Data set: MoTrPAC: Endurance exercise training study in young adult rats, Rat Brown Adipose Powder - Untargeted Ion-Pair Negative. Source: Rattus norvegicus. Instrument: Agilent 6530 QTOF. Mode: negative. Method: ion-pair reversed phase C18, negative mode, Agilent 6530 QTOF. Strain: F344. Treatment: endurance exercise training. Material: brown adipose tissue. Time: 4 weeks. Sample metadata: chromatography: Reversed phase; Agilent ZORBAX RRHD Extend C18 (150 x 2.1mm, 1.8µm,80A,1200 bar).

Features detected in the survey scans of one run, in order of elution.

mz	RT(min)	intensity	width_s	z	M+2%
401.044	6.55	2.3e3	4	-	-
393.018	6.57	5.0e3	7	-	-
490.994	6.57	5.0e3	14	-	-
469.004	6.57	4.1e3	7	-	-
377.056	6.57	3.7e3	7	-	-
669.017	6.57	3.4e3	8	-	-
428.995	6.57	3.4e3	10	-	-
160.963	6.57	3.0e3	15	-	-
412.955	6.57	2.8e3	5	-	-
475.022	6.57	2.7e3	6	-	-
287.024	6.57	2.4e3	7	-	-
571.044	6.59	5.1e3	7	-	-
346.296	6.59	4.3e3	17	-	-
318.975	6.59	4.2e3	14	-	-
266.959	6.59	4.0e3	16	-	-
394.958	6.59	3.8e3	8	-	-
676.960	6.59	3.8e3	8	-	-
484.978	6.59	3.7e3	10	-	-
404.977	6.59	3.5e3	6	-	-
598.993	6.59	3.5e3	12	-	-
250.994	6.59	3.4e3	7	-	-
506.962	6.59	3.2e3	9	-	-
262.994	6.59	3.1e3	8	-	-
569.037	6.59	3.1e3	5	-	-
653.048	6.59	2.9e3	7	-	-
578.984	6.59	2.8e3	4	-	-
499.010	6.59	2.7e3	9	-	-
314.942	6.59	2.6e3	6	-	-
524.070	6.59	2.6e3	5	-	-
831.075	6.59	2.6e3	7	-	-
374.960	6.59	2.6e3	7	-	-
555.085	6.59	2.4e3	7	-	-
527.010	6.59	2.4e3	9	-	-
475.017	6.59	2.2e3	8	-	-
823.047	6.60	1.1e4	7	1	-
921.022	6.60	8.1e3	6	1	-
200.955	6.60	7.5e3	9	-	-
563.018	6.60	7.2e3	7	-	-
807.084	6.60	7.1e3	6	-	-
190.973	6.60	6.9e3	6	-	-
943.006	6.60	6.3e3	7	1	-
363.011	6.60	6.1e3	8	-	-
557.004	6.60	5.8e3	7	-	-
364.969	6.60	5.1e3	7	-	-
645.028	6.60	5.0e3	8	-	-
654.976	6.60	4.9e3	8	-	-
1083.076	6.60	4.8e3	6	-	-
387.011	6.60	4.6e3	7	-	-
236.948	6.60	4.5e3	10	-	-
1061.089	6.60	4.1e3	6	-	-
385.000	6.60	3.9e3	8	-	-
400.970	6.60	3.9e3	12	-	-
194.940	6.60	3.6e3	12	-	-
436.942	6.60	3.4e3	13	-	-
460.981	6.60	3.3e3	10	-	-
138.981	6.60	3.1e3	7	-	-
1105.056	6.60	3.1e3	6	-	-
936.990	6.60	3.0e3	8	-	-
1089.094	6.60	2.9e3	4	-	-
230.965	6.60	2.8e3	8	-	-
682.977	6.60	2.7e3	6	-	-
839.012	6.60	2.7e3	6	-	-
878.934	6.60	2.6e3	8	-	-
915.006	6.60	2.6e3	5	-	-
949.021	6.60	2.3e3	5	-	-
958.976	6.60	2.3e3	8	-	-
660.993	6.62	9.9e3	8	1	-
476.957	6.62	6.0e3	12	-	-
758.970	6.62	5.0e3	8	-	-
498.940	6.62	5.0e3	10	-	-
543.096	6.62	4.6e3	6	-	-
283.068	6.62	4.5e3	6	-	-
780.953	6.62	4.2e3	8	-	-
501.061	6.62	4.0e3	6	-	-
667.010	6.62	4.0e3	7	-	-
829.066	6.62	3.8e3	6	-	-
817.031	6.62	3.2e3	8	-	-
1040.981	6.62	3.2e3	7	-	-
845.031	6.62	3.2e3	5	-	-
599.033	6.62	3.1e3	5	-	-
491.111	6.62	2.7e3	4	-	-
964.987	6.62	2.6e3	8	-	-
927.033	6.62	2.6e3	7	-	-
774.937	6.62	2.6e3	11	-	-
242.965	6.62	2.5e3	14	-	-
191.019	6.62	2.4e3	16	-	-
597.107	6.62	2.3e3	5	-	-
1018.995	6.62	2.2e3	5	-	-
1062.965	6.62	2.2e3	7	-	-
796.922	6.62	2.2e3	6	-	-
323.042	6.64	5.1e3	5	-	-
605.052	6.64	4.8e3	5	-	-
379.043	6.64	4.5e3	7	-	-
381.036	6.64	4.3e3	7	-	-
407.173	6.64	4.1e3	5	-	-
315.096	6.64	4.0e3	5	-	-
301.055	6.64	4.0e3	5	-	-
767.105	6.64	3.6e3	6	-	-
399.026	6.64	3.5e3	9	-	-
392.965	6.64	3.4e3	15	-	-
